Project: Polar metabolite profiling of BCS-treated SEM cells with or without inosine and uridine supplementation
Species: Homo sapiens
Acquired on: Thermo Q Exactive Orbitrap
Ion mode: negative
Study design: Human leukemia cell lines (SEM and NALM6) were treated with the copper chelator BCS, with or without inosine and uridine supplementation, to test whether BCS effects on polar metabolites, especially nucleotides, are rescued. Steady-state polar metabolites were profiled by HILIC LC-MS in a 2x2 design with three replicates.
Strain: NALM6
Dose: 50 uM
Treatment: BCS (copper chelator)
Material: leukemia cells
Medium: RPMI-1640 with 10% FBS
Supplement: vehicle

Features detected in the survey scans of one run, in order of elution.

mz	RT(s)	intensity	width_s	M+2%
384.960	958	2.5e4	22	-
89.024	959	5.3e5	8	-
170.997	959	3.1e4	22	-
494.890	959	3.0e4	56	-
394.938	961	6.7e4	95	-
428.933	961	3.5e4	102	-
185.119	961	2.3e4	51	-
144.977	961	2.2e4	18	-
381.988	962	7.2e5	22	4
394.986	962	6.0e4	15	-
253.002	962	3.6e4	84	-
337.998	962	3.4e4	15	-
513.165	962	2.8e4	42	-
174.963	962	2.5e4	7	-
527.957	962	2.1e4	18	-
394.757	962	2.1e4	13	-
288.975	963	3.0e4	62	-
152.048	963	2.9e4	21	-
123.022	963	2.3e4	17	-
395.000	964	3.5e4	76	-
313.931	964	2.9e4	17	-
197.978	964	2.8e4	31	-
281.249	964	2.6e4	10	-
258.008	964	2.4e4	35	-
196.904	965	4.2e4	84	-
112.014	965	2.8e4	22	-
123.030	965	2.4e4	34	-
501.216	965	2.3e4	27	-
170.835	967	5.1e4	65	-
176.934	967	3.3e4	131	-
169.027	967	3.2e4	34	-
153.994	967	2.6e4	19	-
593.978	967	2.4e4	13	-
183.001	967	2.2e4	16	-
199.955	967	2.1e4	7	-
198.987	967	2.1e4	34	-
261.966	968	1.9e5	33	-
175.018	968	4.5e4	50	-
136.864	968	4.2e4	99	-
431.970	968	4.0e4	19	-
